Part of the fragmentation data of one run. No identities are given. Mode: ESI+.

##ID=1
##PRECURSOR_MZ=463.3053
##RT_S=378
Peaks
166.088 = 0.057 / 210.804 = 0.050
292.306 = 0.087 / 310.265 = 0.059
334.040 = 0.056 / 345.254 = 0.064
429.484 = 0.061 / 434.829 = 0.052
446.304 = 0.054 / 463.305 = 1.000

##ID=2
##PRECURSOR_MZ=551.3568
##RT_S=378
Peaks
115.000 = 0.066 / 170.099 = 0.079
184.080 = 0.059 / 195.008 = 0.070
197.986 = 0.064 / 345.245 = 0.119
355.264 = 0.057 / 363.302 = 0.059
523.228 = 0.072 / 551.353 = 1.000

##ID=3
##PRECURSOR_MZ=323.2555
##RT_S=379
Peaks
95.085 = 0.040 / 158.125 = 0.039
163.147 = 0.040 / 167.149 = 0.051
247.236 = 0.103 / 258.916 = 0.038
265.250 = 0.151 / 283.273 = 0.068
321.163 = 0.044 / 323.255 = 1.000

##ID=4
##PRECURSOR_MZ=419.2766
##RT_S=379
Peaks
85.100 = 0.096 / 136.996 = 0.094
185.054 = 0.094 / 198.980 = 0.129
246.226 = 0.111 / 339.217 = 0.313
357.233 = 0.211 / 361.154 = 0.091
375.240 = 0.290 / 419.279 = 1.000

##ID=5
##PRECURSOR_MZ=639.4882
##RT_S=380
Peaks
321.211 = 0.168 / 337.100 = 0.062
339.223 = 1.000 / 340.222 = 0.252
341.303 = 0.102 / 343.224 = 0.077
357.231 = 0.596 / 358.234 = 0.177
375.239 = 0.415 / 639.486 = 0.987

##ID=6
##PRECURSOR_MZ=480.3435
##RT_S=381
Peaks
86.098 = 0.177 / 99.989 = 0.063
104.105 = 0.110 / 181.026 = 0.120
184.074 = 0.244 / 240.102 = 0.122
339.251 = 0.063 / 341.301 = 0.147
446.781 = 0.063 / 480.350 = 1.000

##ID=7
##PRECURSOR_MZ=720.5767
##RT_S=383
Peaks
86.097 = 0.021 / 184.074 = 1.000
185.073 = 0.067 / 187.126 = 0.024
577.530 = 0.022 / 711.499 = 0.022
718.570 = 0.023

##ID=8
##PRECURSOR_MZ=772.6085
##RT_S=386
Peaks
124.999 = 0.026 / 166.063 = 0.025
184.074 = 1.000 / 185.079 = 0.052
629.552 = 0.021 / 710.519 = 0.021
753.336 = 0.020 / 768.592 = 0.044
769.594 = 0.066 / 770.611 = 0.091

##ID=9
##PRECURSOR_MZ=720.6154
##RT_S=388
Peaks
184.073 = 1.000 / 185.076 = 0.036
186.077 = 0.021 / 435.259 = 0.024
483.381 = 0.025 / 542.088 = 0.024
718.579 = 0.028

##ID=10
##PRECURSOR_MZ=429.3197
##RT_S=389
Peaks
219.039 = 0.114 / 247.103 = 0.097
273.010 = 0.131 / 314.116 = 0.091
343.214 = 0.091 / 384.155 = 0.107
403.986 = 0.185 / 409.154 = 0.124
427.356 = 0.188 / 429.318 = 1.000

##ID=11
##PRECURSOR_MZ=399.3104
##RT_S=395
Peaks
85.030 = 0.789 / 163.014 = 0.770
171.096 = 0.712 / 179.002 = 0.712
213.054 = 0.654 / 331.218 = 0.789
336.994 = 0.692 / 339.220 = 1.000
367.981 = 0.654 / 387.995 = 0.673

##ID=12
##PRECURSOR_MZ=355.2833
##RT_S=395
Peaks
75.031 = 0.068 / 77.007 = 0.071
133.039 = 0.090 / 149.102 = 0.090
191.174 = 0.100 / 331.029 = 0.063
331.295 = 0.180 / 333.661 = 0.083
353.154 = 0.066 / 355.281 = 1.000

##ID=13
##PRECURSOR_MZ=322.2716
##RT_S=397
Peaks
107.083 = 0.080 / 136.929 = 0.070
172.147 = 0.090 / 189.082 = 0.067
198.965 = 0.067 / 219.116 = 0.080
281.294 = 0.090 / 300.910 = 0.070
320.138 = 0.067 / 322.270 = 1.000

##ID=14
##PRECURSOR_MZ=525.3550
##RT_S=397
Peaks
88.042 = 0.178 / 125.001 = 0.135
173.019 = 0.165 / 184.074 = 1.000
339.289 = 0.398 / 341.305 = 0.790
421.280 = 0.192 / 508.299 = 0.197
522.352 = 0.153 / 525.352 = 0.979

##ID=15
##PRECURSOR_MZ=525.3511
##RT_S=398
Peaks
106.051 = 0.174 / 184.074 = 0.512
185.077 = 0.088 / 339.291 = 0.294
341.300 = 0.284 / 342.307 = 0.098
421.270 = 0.071 / 522.343 = 0.078
523.367 = 0.089 / 525.350 = 1.000

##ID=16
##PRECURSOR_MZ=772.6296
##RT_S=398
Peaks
125.000 = 0.020 / 184.075 = 1.000
185.077 = 0.042 / 186.078 = 0.021
768.579 = 0.032 / 769.585 = 0.035
770.605 = 0.118 / 772.620 = 0.218

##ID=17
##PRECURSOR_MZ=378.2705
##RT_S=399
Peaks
85.102 = 0.490 / 117.027 = 0.275
186.054 = 0.275 / 195.123 = 0.265
260.249 = 0.255 / 287.196 = 0.284
290.170 = 0.265 / 331.212 = 0.451
362.323 = 0.235 / 378.274 = 1.000

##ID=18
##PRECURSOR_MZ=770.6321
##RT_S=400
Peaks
124.988 = 0.022 / 184.074 = 1.000
185.077 = 0.042 / 631.583 = 0.025
709.524 = 0.021 / 767.603 = 0.023
768.586 = 0.109

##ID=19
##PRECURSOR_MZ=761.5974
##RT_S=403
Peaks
125.000 = 0.028 / 184.074 = 1.000
185.078 = 0.026 / 761.587 = 0.114

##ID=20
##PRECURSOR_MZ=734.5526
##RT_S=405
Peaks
184.074 = 1.000 / 185.074 = 0.057
377.270 = 0.036 / 404.696 = 0.030
407.068 = 0.026 / 589.552 = 0.036
591.526 = 0.031 / 728.895 = 0.025
731.607 = 0.065 / 732.619 = 0.129

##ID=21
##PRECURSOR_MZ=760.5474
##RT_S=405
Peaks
184.074 = 1.000 / 185.078 = 0.056

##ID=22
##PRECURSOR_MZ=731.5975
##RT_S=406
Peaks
125.003 = 0.104 / 184.074 = 1.000
185.071 = 0.077 / 337.279 = 0.104
339.287 = 0.147 / 390.276 = 0.072
589.552 = 0.111 / 728.559 = 0.089
729.562 = 0.104 / 731.605 = 0.098

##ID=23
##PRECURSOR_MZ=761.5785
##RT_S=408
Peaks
125.000 = 0.029 / 184.074 = 1.000
185.078 = 0.047 / 761.588 = 0.126

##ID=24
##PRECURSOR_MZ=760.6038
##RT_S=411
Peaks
125.001 = 0.045 / 184.074 = 1.000
185.078 = 0.066

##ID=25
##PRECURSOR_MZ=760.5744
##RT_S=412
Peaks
86.098 = 0.029 / 125.001 = 0.057
184.074 = 1.000 / 185.076 = 0.058

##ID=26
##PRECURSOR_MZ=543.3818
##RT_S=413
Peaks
104.107 = 0.555 / 117.090 = 0.431
210.895 = 0.171 / 341.316 = 0.265
371.250 = 0.156 / 404.784 = 0.147
485.016 = 0.142 / 487.279 = 1.000
487.693 = 0.161 / 488.279 = 0.185

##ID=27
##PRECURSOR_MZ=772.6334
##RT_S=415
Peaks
86.099 = 0.027 / 124.999 = 0.046
146.982 = 0.021 / 184.074 = 1.000
185.078 = 0.117 / 768.573 = 0.030
769.588 = 0.034 / 770.601 = 0.141
772.623 = 0.264

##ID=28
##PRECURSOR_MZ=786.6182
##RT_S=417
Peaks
125.001 = 0.043 / 184.074 = 1.000
185.077 = 0.064

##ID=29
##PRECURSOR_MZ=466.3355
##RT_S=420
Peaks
97.105 = 0.037 / 155.011 = 0.092
294.320 = 0.330 / 295.327 = 0.040
312.325 = 0.153 / 392.288 = 0.077
423.289 = 0.053 / 448.326 = 0.038
449.331 = 0.054 / 466.329 = 1.000

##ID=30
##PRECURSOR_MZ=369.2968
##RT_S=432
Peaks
100.038 = 0.073 / 135.114 = 0.076
137.100 = 0.071 / 184.078 = 0.068
237.161 = 0.071 / 250.153 = 0.073
254.285 = 0.061 / 355.087 = 0.068
358.009 = 0.076 / 369.297 = 1.000

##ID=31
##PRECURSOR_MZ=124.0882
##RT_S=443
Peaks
96.082 = 0.076 / 97.938 = 0.055
116.970 = 0.043 / 124.088 = 1.000

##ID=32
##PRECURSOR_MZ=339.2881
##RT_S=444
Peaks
163.148 = 0.029 / 179.129 = 0.026
181.162 = 0.030 / 213.180 = 0.031
249.051 = 0.024 / 304.310 = 0.036
323.318 = 0.030 / 337.106 = 1.000
337.275 = 0.168 / 339.286 = 0.878

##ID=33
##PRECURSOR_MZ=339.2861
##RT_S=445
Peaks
135.110 = 0.033 / 167.141 = 0.022
185.147 = 0.026 / 191.187 = 0.027
239.238 = 0.025 / 331.020 = 0.029
337.106 = 1.000 / 337.200 = 0.024
337.279 = 0.046 / 339.289 = 0.256

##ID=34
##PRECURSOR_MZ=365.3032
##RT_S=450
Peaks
184.075 = 0.236 / 208.089 = 0.091
234.187 = 0.118 / 243.097 = 0.091
262.252 = 0.088 / 270.271 = 0.095
291.118 = 0.098 / 363.153 = 0.118
363.207 = 0.091 / 365.305 = 1.000

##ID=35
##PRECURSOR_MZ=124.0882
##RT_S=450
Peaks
107.064 = 0.065 / 124.087 = 1.000

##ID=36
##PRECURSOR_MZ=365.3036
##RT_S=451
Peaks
90.065 = 0.079 / 90.980 = 0.076
149.024 = 0.076 / 184.073 = 0.124
305.160 = 0.070 / 325.249 = 0.090
349.209 = 0.048 / 363.172 = 0.056
363.291 = 0.183 / 365.302 = 1.000

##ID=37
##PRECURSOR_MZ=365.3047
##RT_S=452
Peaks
90.976 = 0.027 / 154.167 = 0.032
184.072 = 0.098 / 264.267 = 0.068
326.790 = 0.037 / 357.299 = 0.029
363.198 = 0.035 / 363.237 = 0.036
363.292 = 0.135 / 365.304 = 1.000

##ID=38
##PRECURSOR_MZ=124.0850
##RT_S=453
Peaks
123.057 = 0.047 / 123.093 = 0.138
124.039 = 0.142 / 124.089 = 1.000

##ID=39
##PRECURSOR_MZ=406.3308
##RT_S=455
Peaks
86.098 = 0.048 / 95.084 = 0.040
184.075 = 0.043 / 227.116 = 0.040
264.271 = 0.090 / 339.232 = 0.086
357.235 = 0.043 / 360.329 = 0.133
361.329 = 0.095 / 406.329 = 1.000

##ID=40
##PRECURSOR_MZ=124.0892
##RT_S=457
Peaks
84.046 = 0.189 / 92.951 = 0.075
115.967 = 0.081 / 124.089 = 1.000

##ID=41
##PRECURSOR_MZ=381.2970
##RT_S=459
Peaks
101.074 = 0.045 / 137.100 = 0.056
153.121 = 0.047 / 184.081 = 0.099
237.091 = 0.050 / 338.345 = 0.091
339.187 = 0.052 / 357.191 = 0.176
358.205 = 0.055 / 381.298 = 1.000

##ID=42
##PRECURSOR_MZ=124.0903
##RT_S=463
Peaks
123.092 = 0.188 / 124.054 = 0.044
124.086 = 1.000

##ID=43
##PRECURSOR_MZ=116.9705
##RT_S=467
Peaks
74.940 = 0.865 / 92.947 = 0.811
115.038 = 0.216 / 116.974 = 1.000

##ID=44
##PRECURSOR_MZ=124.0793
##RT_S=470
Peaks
74.940 = 0.490 / 84.045 = 1.000
116.977 = 0.569

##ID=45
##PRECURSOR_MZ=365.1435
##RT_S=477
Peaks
90.975 = 0.828 / 184.889 = 0.629
226.953 = 1.000 / 243.109 = 0.457
264.267 = 0.543 / 301.122 = 0.600
348.321 = 0.800 / 351.925 = 0.943
363.267 = 0.514 / 363.289 = 0.657

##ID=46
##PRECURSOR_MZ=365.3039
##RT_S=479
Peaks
82.945 = 0.061 / 90.980 = 0.104
108.089 = 0.064 / 135.109 = 0.078
158.968 = 0.064 / 163.041 = 0.090
177.164 = 0.078 / 226.947 = 0.072
236.893 = 0.069 / 365.298 = 1.000

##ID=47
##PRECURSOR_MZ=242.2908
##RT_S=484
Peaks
81.071 = 0.639 / 91.036 = 1.000
142.163 = 0.583 / 219.020 = 0.695

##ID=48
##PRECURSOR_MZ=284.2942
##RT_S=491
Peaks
83.052 = 0.140 / 93.067 = 0.089
109.100 = 0.092 / 111.118 = 0.092
177.164 = 0.130 / 196.812 = 0.133
198.160 = 0.099 / 228.910 = 0.171
247.248 = 0.150 / 284.291 = 1.000

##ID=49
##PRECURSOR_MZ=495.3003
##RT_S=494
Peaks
89.061 = 0.090 / 129.101 = 0.123
184.071 = 0.123 / 184.891 = 0.187
185.038 = 0.116 / 202.902 = 0.087
242.287 = 0.074 / 322.347 = 0.184
411.287 = 0.077 / 495.301 = 1.000

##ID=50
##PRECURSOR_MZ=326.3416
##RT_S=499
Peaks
162.076 = 0.053 / 190.978 = 0.084
209.035 = 0.070 / 220.878 = 0.055
238.877 = 0.080 / 266.287 = 0.055
280.819 = 0.063 / 284.302 = 0.190
286.296 = 0.055 / 326.337 = 1.000

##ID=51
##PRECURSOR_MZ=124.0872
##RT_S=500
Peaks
107.091 = 0.022 / 124.087 = 1.000

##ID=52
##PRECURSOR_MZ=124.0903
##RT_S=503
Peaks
78.036 = 0.012 / 82.895 = 0.011
84.048 = 0.012 / 115.963 = 0.013
116.966 = 0.014 / 124.087 = 1.000

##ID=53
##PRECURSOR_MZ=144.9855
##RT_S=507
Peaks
104.045 = 0.031 / 117.976 = 0.044
121.966 = 1.000 / 122.969 = 0.027
123.967 = 0.073 / 126.968 = 0.031
131.960 = 0.169 / 144.983 = 0.266

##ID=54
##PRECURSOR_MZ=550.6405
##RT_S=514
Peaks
101.098 = 0.268 / 140.073 = 0.268
147.069 = 0.412 / 228.815 = 0.371
257.189 = 0.258 / 261.111 = 0.392
282.280 = 0.423 / 298.346 = 1.000
383.743 = 0.319 / 473.361 = 0.258

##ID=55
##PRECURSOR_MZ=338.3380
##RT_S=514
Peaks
81.073 = 0.197 / 89.059 = 0.276
123.083 = 0.173 / 138.060 = 0.228
181.087 = 0.173 / 184.159 = 0.173
252.088 = 0.220 / 291.096 = 0.173
295.168 = 0.173 / 338.343 = 1.000

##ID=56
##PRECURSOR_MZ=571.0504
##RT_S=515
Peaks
81.032 = 0.260 / 184.886 = 0.227
200.123 = 0.260 / 235.180 = 0.221
282.279 = 0.351 / 297.216 = 0.221
446.695 = 0.240 / 568.580 = 0.396
569.446 = 0.253 / 571.053 = 1.000

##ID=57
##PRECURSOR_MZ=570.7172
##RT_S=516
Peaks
95.015 = 0.048 / 219.053 = 0.057
221.139 = 0.059 / 300.281 = 0.052
346.792 = 0.054 / 390.977 = 0.055
527.785 = 0.054 / 566.756 = 0.055
568.563 = 0.105 / 570.722 = 1.000

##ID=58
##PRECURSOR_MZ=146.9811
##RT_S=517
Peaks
118.968 = 0.043 / 123.965 = 1.000
129.954 = 0.053 / 133.962 = 0.089
146.980 = 0.279

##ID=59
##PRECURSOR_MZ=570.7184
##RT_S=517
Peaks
80.948 = 0.091 / 282.281 = 0.083
284.296 = 0.123 / 336.937 = 0.101
357.243 = 0.088 / 565.757 = 0.086
567.369 = 0.091 / 567.441 = 0.144
568.563 = 0.093 / 570.720 = 1.000

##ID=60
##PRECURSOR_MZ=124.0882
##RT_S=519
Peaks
84.062 = 0.017 / 107.064 = 0.010
114.064 = 0.011 / 116.970 = 0.011
124.088 = 1.000

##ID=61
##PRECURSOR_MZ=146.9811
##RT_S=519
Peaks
118.971 = 0.046 / 122.967 = 0.059
123.965 = 1.000 / 128.143 = 0.087
130.081 = 0.069 / 133.957 = 0.054
135.968 = 0.072 / 146.983 = 0.325

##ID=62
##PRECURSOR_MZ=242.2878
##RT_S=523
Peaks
85.103 = 0.084 / 116.028 = 0.044
242.284 = 1.000

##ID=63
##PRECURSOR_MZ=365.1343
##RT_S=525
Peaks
90.978 = 0.062 / 139.077 = 0.081
158.959 = 0.065 / 181.912 = 0.057
184.891 = 0.157 / 226.956 = 0.108
252.873 = 0.062 / 253.941 = 0.049
284.801 = 0.065 / 365.137 = 1.000

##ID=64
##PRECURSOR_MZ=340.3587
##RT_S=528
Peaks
124.074 = 0.053 / 130.116 = 0.035
133.087 = 0.036 / 134.998 = 0.065
242.840 = 0.036 / 269.129 = 0.057
281.224 = 0.041 / 338.108 = 0.217
338.345 = 0.115 / 340.358 = 1.000

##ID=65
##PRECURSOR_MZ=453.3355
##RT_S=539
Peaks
138.130 = 0.106 / 184.134 = 0.079
187.038 = 0.346 / 216.922 = 0.094
268.184 = 0.089 / 284.818 = 0.079
417.190 = 0.084 / 436.394 = 0.087
451.361 = 0.104 / 453.331 = 1.000

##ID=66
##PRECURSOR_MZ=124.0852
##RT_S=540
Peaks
83.061 = 0.038 / 84.045 = 0.018
92.949 = 0.010 / 116.974 = 0.008
124.087 = 1.000

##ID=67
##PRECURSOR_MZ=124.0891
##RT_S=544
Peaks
82.064 = 0.008 / 83.062 = 0.008
124.088 = 1.000

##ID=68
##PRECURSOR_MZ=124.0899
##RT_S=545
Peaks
83.062 = 0.036 / 84.045 = 0.008
84.059 = 0.015 / 107.061 = 0.007
124.088 = 1.000

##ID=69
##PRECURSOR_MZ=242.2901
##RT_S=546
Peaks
85.105 = 0.510 / 107.965 = 1.000
133.976 = 0.510 / 184.892 = 0.693
186.888 = 0.530 / 226.188 = 0.408

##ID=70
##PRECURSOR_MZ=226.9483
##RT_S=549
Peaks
90.977 = 1.000 / 91.982 = 0.081
117.981 = 0.056 / 139.991 = 0.065
158.966 = 0.411 / 161.969 = 0.140

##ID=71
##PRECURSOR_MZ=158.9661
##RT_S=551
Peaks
90.977 = 1.000 / 117.959 = 0.055
135.968 = 0.058 / 141.099 = 0.107
143.061 = 0.063 / 153.980 = 0.055

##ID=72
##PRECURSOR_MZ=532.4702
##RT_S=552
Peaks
90.978 = 0.247 / 144.065 = 0.100
149.130 = 0.094 / 158.967 = 0.227
206.896 = 0.094 / 226.952 = 0.893
259.916 = 0.141 / 291.292 = 0.107
362.926 = 0.110 / 532.477 = 1.000

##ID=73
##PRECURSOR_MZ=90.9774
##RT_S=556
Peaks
87.990 = 0.931 / 88.005 = 1.000

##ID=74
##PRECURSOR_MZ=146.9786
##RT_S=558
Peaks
105.958 = 0.021 / 118.970 = 0.025
122.958 = 0.033 / 123.965 = 1.000
133.962 = 0.137 / 146.982 = 0.216

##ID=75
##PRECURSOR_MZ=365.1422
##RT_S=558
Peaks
82.945 = 0.150 / 90.977 = 0.134
158.966 = 0.260 / 164.076 = 0.260
184.888 = 0.347 / 226.950 = 1.000
227.945 = 0.173 / 247.230 = 0.260
252.873 = 0.126 / 283.012 = 0.126

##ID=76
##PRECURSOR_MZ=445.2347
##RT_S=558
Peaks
80.949 = 0.113 / 90.978 = 0.084
101.071 = 0.094 / 158.965 = 0.078
164.928 = 0.081 / 184.890 = 0.107
216.923 = 0.136 / 334.112 = 0.074
443.332 = 1.000 / 445.236 = 0.479

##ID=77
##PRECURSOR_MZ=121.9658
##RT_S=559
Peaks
121.065 = 0.069 / 121.937 = 0.054
121.967 = 1.000 / 122.059 = 0.049
122.097 = 0.168

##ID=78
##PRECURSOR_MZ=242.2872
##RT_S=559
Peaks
85.104 = 0.562 / 90.977 = 1.000
107.960 = 0.521 / 108.985 = 0.479
128.955 = 0.625 / 175.035 = 0.396
183.208 = 0.396 / 184.889 = 0.521
213.976 = 0.437 / 228.888 = 0.354

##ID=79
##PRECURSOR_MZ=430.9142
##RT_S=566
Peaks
90.976 = 0.212 / 158.963 = 0.236
165.090 = 0.146 / 226.952 = 1.000
370.993 = 0.096 / 374.232 = 0.099
387.227 = 0.134 / 429.236 = 0.107
429.284 = 0.311 / 429.371 = 0.131

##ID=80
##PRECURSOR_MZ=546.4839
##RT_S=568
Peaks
215.267 = 0.348 / 233.743 = 0.341
271.109 = 0.182 / 272.970 = 0.273
296.345 = 0.189 / 298.338 = 0.273
352.818 = 0.379 / 494.010 = 0.182
544.445 = 0.242 / 546.476 = 1.000

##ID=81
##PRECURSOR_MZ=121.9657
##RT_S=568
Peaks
121.966 = 1.000 / 122.059 = 0.062
122.078 = 0.062 / 122.096 = 0.110

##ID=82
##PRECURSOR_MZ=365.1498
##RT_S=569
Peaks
78.932 = 1.000 / 83.041 = 0.512
105.076 = 1.000 / 109.086 = 0.628
132.078 = 0.651 / 224.117 = 0.535
249.113 = 0.651 / 259.248 = 0.535
264.295 = 0.744 / 363.210 = 0.651

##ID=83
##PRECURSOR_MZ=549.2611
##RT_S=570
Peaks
80.949 = 0.604 / 166.195 = 0.291
281.248 = 0.337 / 298.345 = 1.000
299.360 = 0.477 / 338.188 = 0.267
384.329 = 0.395 / 532.515 = 0.314
545.898 = 0.616 / 547.482 = 0.477

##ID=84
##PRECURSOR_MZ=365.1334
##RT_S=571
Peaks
90.981 = 0.075 / 158.966 = 0.107
179.110 = 0.042 / 184.887 = 0.099
226.959 = 0.084 / 243.216 = 0.046
307.148 = 0.052 / 346.140 = 0.066
362.879 = 0.054 / 365.138 = 1.000

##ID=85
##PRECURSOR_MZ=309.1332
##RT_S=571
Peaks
80.950 = 0.074 / 81.071 = 0.080
95.084 = 0.089 / 140.034 = 0.061
175.029 = 0.055 / 184.088 = 0.055
251.110 = 0.086 / 280.205 = 0.080
307.145 = 0.107 / 309.132 = 1.000

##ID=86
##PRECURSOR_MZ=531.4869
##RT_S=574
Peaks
90.980 = 0.053 / 158.962 = 0.073
158.984 = 0.030 / 161.112 = 0.032
162.906 = 0.026 / 226.952 = 0.447
256.941 = 0.033 / 396.823 = 0.028
466.073 = 0.032 / 531.485 = 1.000

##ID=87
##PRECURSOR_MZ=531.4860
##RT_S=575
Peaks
90.979 = 0.056 / 158.964 = 0.148
190.896 = 0.017 / 226.951 = 0.369
239.121 = 0.017 / 255.072 = 0.016
304.990 = 0.017 / 409.911 = 0.026
529.821 = 0.019 / 531.486 = 1.000

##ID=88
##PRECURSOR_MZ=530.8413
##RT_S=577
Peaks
90.976 = 0.201 / 97.030 = 0.063
158.965 = 0.542 / 190.029 = 0.058
226.952 = 1.000 / 270.968 = 0.050
309.221 = 0.061 / 417.963 = 0.059
429.415 = 0.058 / 529.123 = 0.056

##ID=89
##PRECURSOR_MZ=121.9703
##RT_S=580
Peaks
103.955 = 0.071 / 116.977 = 0.051
121.967 = 1.000

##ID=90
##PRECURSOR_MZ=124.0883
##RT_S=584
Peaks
83.061 = 0.016 / 106.066 = 0.009
107.070 = 0.009 / 124.088 = 1.000

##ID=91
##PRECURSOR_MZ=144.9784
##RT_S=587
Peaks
121.941 = 0.021 / 121.966 = 1.000
123.964 = 0.044 / 131.961 = 0.109
144.981 = 0.287

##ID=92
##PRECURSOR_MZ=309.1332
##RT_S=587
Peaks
132.992 = 0.065 / 158.951 = 0.073
175.032 = 0.057 / 184.871 = 0.061
210.011 = 0.055 / 222.982 = 0.065
241.094 = 0.051 / 307.180 = 0.055
307.240 = 0.057 / 309.132 = 1.000

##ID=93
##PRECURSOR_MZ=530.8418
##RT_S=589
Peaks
90.935 = 0.058 / 90.979 = 0.253
101.069 = 0.071 / 148.011 = 0.043
158.963 = 0.431 / 163.001 = 0.043
226.951 = 1.000 / 227.950 = 0.071
350.978 = 0.049 / 393.011 = 0.045

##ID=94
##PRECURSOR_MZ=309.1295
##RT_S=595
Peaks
164.140 = 0.043 / 174.958 = 0.039
175.037 = 0.110 / 202.113 = 0.037
240.972 = 0.047 / 266.972 = 0.039
286.026 = 0.045 / 293.007 = 0.085
307.153 = 0.043 / 309.131 = 1.000

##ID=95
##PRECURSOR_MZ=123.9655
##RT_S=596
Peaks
83.064 = 0.274 / 84.037 = 0.143
84.061 = 0.154 / 107.058 = 0.166
115.000 = 0.206 / 123.964 = 1.000

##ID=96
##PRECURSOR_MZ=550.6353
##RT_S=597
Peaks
118.854 = 0.014 / 200.952 = 0.017
216.921 = 0.042 / 257.152 = 0.015
263.005 = 0.015 / 298.345 = 0.121
310.342 = 0.014 / 345.233 = 0.024
548.548 = 0.014 / 550.630 = 1.000

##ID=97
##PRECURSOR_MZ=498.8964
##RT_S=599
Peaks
90.978 = 0.140 / 156.030 = 0.108
158.958 = 0.334 / 165.059 = 0.096
216.105 = 0.111 / 226.953 = 1.000
315.862 = 0.092 / 362.932 = 0.166
454.980 = 0.099 / 496.825 = 0.089

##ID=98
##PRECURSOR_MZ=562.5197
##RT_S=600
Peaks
90.980 = 0.151 / 158.962 = 0.251
226.949 = 0.232 / 227.021 = 0.116
255.067 = 0.143 / 515.297 = 0.114
559.391 = 0.168 / 559.511 = 0.749
560.520 = 0.365 / 562.513 = 1.000

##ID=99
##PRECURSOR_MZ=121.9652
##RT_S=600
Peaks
106.067 = 0.046 / 121.966 = 1.000

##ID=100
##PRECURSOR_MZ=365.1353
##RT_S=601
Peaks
90.977 = 0.339 / 91.982 = 0.066
158.964 = 0.412 / 184.890 = 0.059
226.952 = 0.391 / 228.933 = 0.063
245.072 = 0.072 / 298.022 = 0.077
363.253 = 0.091 / 365.136 = 1.000

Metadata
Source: Homo sapiens
Mass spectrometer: impact
Material: feces
Time: day 18
Clinical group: healthy
Method: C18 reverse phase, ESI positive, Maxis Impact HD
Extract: ethanol-water (9:1)
Study: Malawi Legume Study
